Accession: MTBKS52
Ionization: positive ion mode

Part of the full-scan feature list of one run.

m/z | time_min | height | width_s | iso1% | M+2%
117.934 | 9.29 | 1.1e1 | 6 | - | -
154.990 | 9.30 | 2.4e1 | 7 | - | -
112.517 | 9.30 | 1.2e1 | 16 | - | -
125.964 | 9.30 | 6.9e0 | 6 | - | -
163.995 | 9.30 | 4.1e0 | 5 | - | -
111.521 | 9.31 | 2.3e1 | 24 | - | -
114.971 | 9.31 | 1.1e1 | 14 | - | -
112.961 | 9.32 | 1.7e1 | 10 | - | -
303.891 | 9.32 | 1.3e1 | 5 | - | -
112.089 | 9.32 | 3.0e0 | 4 | - | -
124.951 | 9.33 | 3.6e0 | 6 | - | -
184.990 | 9.35 | 1.7e1 | 4 | - | -
126.963 | 9.35 | 1.1e1 | 3 | - | -
156.970 | 9.36 | 1.8e1 | 6 | - | -
187.958 | 9.37 | 7.6e0 | 3 | - | -
100.512 | 9.38 | 2.5e1 | 4 | - | -
139.023 | 9.38 | 6.4e0 | 3 | - | -
243.883 | 9.38 | 6.1e0 | 4 | - | -
129.959 | 9.38 | 3.0e0 | 4 | - | -
169.984 | 9.39 | 2.2e1 | 5 | - | -
139.992 | 9.39 | 2.5e1 | 6 | - | -
109.026 | 9.39 | 4.1e0 | 5 | - | -
115.966 | 9.40 | 2.2e1 | 9 | - | -
142.961 | 9.40 | 7.1e0 | 3 | - | -
147.964 | 9.40 | 5.1e0 | 5 | - | -
160.979 | 9.40 | 3.0e0 | 4 | - | -
124.959 | 9.42 | 6.1e0 | 4 | - | -
143.959 | 9.43 | 1.8e1 | 6 | - | -
102.012 | 9.43 | 1.1e1 | 3 | - | -
109.520 | 9.45 | 4.1e0 | 3 | - | -
327.006 | 9.45 | 8.1e0 | 4 | - | -
223.979 | 9.45 | 6.1e0 | 4 | - | -
113.515 | 9.47 | 3.0e0 | 3 | - | -
114.071 | 9.47 | 3.0e0 | 4 | - | -
154.993 | 9.48 | 1.9e1 | 7 | - | -
494.790 | 9.48 | 4.1e0 | 3 | - | -
111.983 | 9.49 | 2.3e1 | 9 | - | -
333.217 | 9.49 | 5.1e0 | 4 | - | -
101.072 | 9.50 | 5.1e0 | 5 | - | -
101.013 | 9.50 | 5.1e0 | 7 | - | -
101.508 | 9.50 | 7.1e0 | 2 | - | -
184.990 | 9.51 | 1.8e1 | 4 | - | -
204.974 | 9.51 | 4.1e0 | 4 | - | -
153.984 | 9.52 | 9.1e0 | 6 | - | -
165.990 | 9.52 | 8.1e0 | 4 | - | -
139.993 | 9.53 | 2.6e1 | 12 | - | -
241.892 | 9.53 | 2.0e1 | 6 | - | -
270.885 | 9.53 | 3.0e0 | 2 | - | -
272.882 | 9.53 | 3.0e0 | 5 | - | -
147.963 | 9.54 | 6.1e0 | 3 | - | -
228.183 | 9.54 | 3.0e0 | 3 | - | -
111.523 | 9.55 | 1.5e1 | 6 | - | -
293.208 | 9.56 | 7.1e0 | 5 | - | -
101.072 | 9.56 | 5.1e0 | 5 | - | -
113.013 | 9.57 | 1.0e1 | 6 | - | -
117.932 | 9.57 | 7.2e0 | 5 | - | -
144.986 | 9.60 | 5.1e0 | 3 | - | -
101.010 | 9.60 | 5.1e0 | 9 | - | -
201.010 | 9.61 | 6.1e0 | 7 | - | -
148.980 | 9.61 | 3.0e0 | 5 | - | -
145.948 | 9.61 | 1.4e1 | 6 | - | -
265.882 | 9.61 | 4.1e0 | 3 | - | -
115.967 | 9.62 | 2.4e1 | 6 | - | -
143.961 | 9.63 | 1.8e1 | 4 | - | -
117.964 | 9.64 | 8.1e0 | 6 | - | -
199.992 | 9.65 | 9.1e0 | 6 | - | -
102.025 | 9.65 | 7.1e0 | 4 | - | -
109.521 | 9.65 | 4.1e0 | 5 | - | -
111.523 | 9.66 | 2.1e1 | 5 | - | -
112.518 | 9.66 | 1.0e1 | 8 | - | -
158.004 | 9.67 | 1.9e1 | 5 | - | -
169.977 | 9.67 | 2.0e1 | 6 | - | -
303.888 | 9.67 | 1.0e1 | 8 | - | -
243.887 | 9.68 | 1.0e1 | 8 | - | -
304.895 | 9.68 | 8.1e0 | 4 | - | -
126.960 | 9.68 | 7.3e0 | 3 | - | -
410.837 | 9.68 | 2.0e0 | 5 | - | -
127.970 | 9.69 | 4.1e0 | 9 | - | -
101.043 | 9.69 | 3.0e0 | 6 | - | -
142.965 | 9.70 | 7.1e0 | 3 | - | -
108.963 | 9.70 | 3.0e0 | 4 | - | -
100.510 | 9.72 | 2.6e1 | 28 | - | -
184.985 | 9.72 | 2.4e1 | 13 | - | -
258.886 | 9.72 | 1.2e1 | 5 | - | -
139.994 | 9.73 | 2.7e1 | 4 | - | -
143.959 | 9.73 | 2.2e1 | 4 | - | -
157.999 | 9.74 | 1.8e1 | 4 | - | -
102.014 | 9.75 | 5.1e0 | 4 | - | -
195.912 | 9.75 | 3.0e0 | 5 | - | -
156.990 | 9.76 | 1.3e1 | 5 | - | -
199.988 | 9.77 | 1.0e1 | 7 | - | -
130.000 | 9.77 | 6.1e0 | 3 | - | -
101.506 | 9.77 | 5.4e0 | 4 | - | -
110.524 | 9.79 | 5.1e0 | 5 | - | -
112.085 | 9.79 | 2.9e0 | 5 | - | -
174.978 | 9.81 | 2.0e0 | 5 | - | -
111.520 | 9.82 | 1.9e1 | 10 | - | -
139.989 | 9.83 | 2.8e1 | 17 | - | -
100.010 | 9.83 | 1.1e1 | 7 | - | -
130.012 | 9.84 | 9.1e0 | 5 | - | -
101.015 | 9.84 | 5.1e0 | 3 | - | -
127.976 | 9.84 | 3.0e0 | 3 | - | -
102.130 | 9.85 | 6.1e0 | 6 | - | -
159.969 | 9.86 | 1.5e1 | 10 | - | -
140.990 | 9.86 | 1.4e1 | 4 | - | -
236.949 | 9.87 | 6.1e0 | 5 | - | -
223.986 | 9.87 | 6.1e0 | 3 | - | -
109.515 | 9.87 | 3.0e0 | 3 | - | -
303.886 | 9.88 | 5.2e0 | 6 | - | -
153.991 | 9.89 | 1.0e1 | 2 | - | -
126.960 | 9.89 | 8.3e0 | 10 | - | -
129.956 | 9.89 | 5.1e0 | 5 | - | -
241.892 | 9.89 | 2.2e1 | 6 | - | -
156.974 | 9.89 | 2.1e1 | 4 | - | -
140.959 | 9.90 | 8.8e0 | 4 | - | -
242.887 | 9.90 | 4.1e0 | 4 | - | -
117.964 | 9.92 | 1.1e1 | 8 | - | -
117.939 | 9.92 | 8.0e0 | 6 | - | -
138.990 | 9.92 | 4.1e0 | 6 | - | -
141.001 | 9.93 | 1.1e1 | 4 | - | -
127.963 | 9.94 | 4.1e0 | 6 | - | -
282.915 | 9.95 | 1.3e1 | 3 | - | -
115.967 | 9.96 | 2.5e1 | 26 | - | -
142.961 | 9.97 | 7.1e0 | 5 | - | -
101.010 | 9.97 | 7.1e0 | 6 | - | -
243.889 | 9.97 | 5.1e0 | 4 | - | -
241.887 | 9.98 | 2.8e1 | 5 | - | -
169.985 | 9.98 | 1.8e1 | 5 | - | -
460.273 | 9.98 | 1.0e1 | 6 | - | -
182.978 | 10.00 | 2.4e1 | 4 | - | -
130.006 | 10.00 | 1.1e1 | 10 | - | -
109.029 | 10.00 | 4.1e0 | 3 | - | -
102.127 | 10.00 | 4.1e0 | 4 | - | -
114.019 | 10.00 | 3.0e0 | 5 | - | -
304.883 | 10.01 | 6.1e0 | 5 | - | -
156.976 | 10.02 | 2.0e1 | 4 | - | -
100.009 | 10.04 | 1.0e1 | 5 | - | -
125.968 | 10.04 | 8.1e0 | 4 | - | -
102.017 | 10.04 | 4.1e0 | 4 | - | -
112.115 | 10.04 | 3.5e0 | 3 | - | -
101.963 | 10.04 | 3.0e0 | 6 | - | -
101.006 | 10.05 | 4.1e0 | 4 | - | -
143.961 | 10.05 | 2.5e1 | 16 | - | -
140.997 | 10.06 | 1.3e1 | 6 | - | -
101.503 | 10.06 | 4.1e0 | 5 | - | -
111.345 | 10.06 | 3.0e0 | 3 | - | -
169.981 | 10.07 | 1.6e1 | 6 | - | -
337.225 | 10.08 | 6.1e0 | 5 | - | -
100.014 | 10.10 | 9.1e0 | 6 | - | -
114.022 | 10.10 | 5.7e0 | 5 | - | -
102.507 | 10.10 | 4.1e0 | 6 | - | -
139.994 | 10.11 | 2.5e1 | 7 | - | -
139.022 | 10.11 | 7.1e0 | 3 | - | -
182.198 | 10.11 | 3.0e0 | 4 | - | -
112.515 | 10.12 | 1.5e1 | 10 | - | -
165.986 | 10.12 | 7.7e0 | 4 | - | -
102.006 | 10.12 | 4.1e0 | 4 | - | -
156.977 | 10.13 | 1.2e1 | 3 | - | -
142.988 | 10.14 | 1.0e1 | 4 | - | -
182.198 | 10.14 | 3.0e0 | 4 | - | -
347.284 | 10.15 | 6.1e0 | 4 | - | -
109.022 | 10.15 | 5.1e0 | 4 | - | -
184.985 | 10.16 | 2.2e1 | 12 | - | -
137.966 | 10.16 | 5.1e0 | 5 | - | -
695.407 | 10.16 | 9.6e0 | 8 | - | -
366.153 | 10.17 | 1.5e1 | 6 | - | -
497.318 | 10.18 | 2.5e1 | 4 | - | -
730.292 | 10.18 | 2.3e1 | 5 | - | -
367.147 | 10.18 | 2.3e1 | 4 | - | -
699.348 | 10.18 | 1.8e1 | 8 | - | -
114.973 | 10.18 | 7.1e0 | 4 | - | -
109.518 | 10.19 | 4.1e0 | 6 | - | -
101.009 | 10.20 | 6.1e0 | 3 | - | -
696.375 | 10.21 | 4.1e0 | 6 | - | -
659.378 | 10.21 | 2.2e1 | 3 | - | -
101.508 | 10.21 | 7.1e0 | 4 | - | -
367.648 | 10.21 | 7.1e0 | 10 | - | -
139.026 | 10.21 | 4.0e0 | 3 | - | -
431.230 | 10.21 | 3.0e0 | 4 | - | -
367.152 | 10.22 | 1.7e1 | 4 | - | -
314.895 | 10.22 | 3.0e0 | 3 | - | -
269.171 | 10.22 | 2.0e0 | 5 | - | -
694.399 | 10.23 | 2.7e1 | 7 | - | -
113.015 | 10.23 | 1.5e1 | 7 | - | -
147.974 | 10.23 | 6.1e0 | 6 | - | -
101.011 | 10.24 | 8.0e0 | 4 | - | -
660.361 | 10.24 | 7.1e0 | 5 | 29 | -
149.953 | 10.24 | 4.1e0 | 4 | - | -
115.964 | 10.25 | 2.3e1 | 9 | - | -
416.234 | 10.26 | 4.1e0 | 5 | - | -
112.520 | 10.27 | 1.4e1 | 6 | - | -
101.068 | 10.27 | 5.1e0 | 12 | - | -
137.969 | 10.27 | 8.1e0 | 4 | - | -
139.988 | 10.28 | 3.2e1 | 6 | - | -
101.508 | 10.28 | 5.1e0 | 4 | - | -
100.955 | 10.28 | 4.1e0 | 6 | - | -
659.350 | 10.29 | 1.7e1 | 4 | - | -
171.993 | 10.29 | 1.2e1 | 6 | - | -
138.977 | 10.29 | 5.2e0 | 4 | - | -
114.014 | 10.30 | 3.0e0 | 3 | - | -
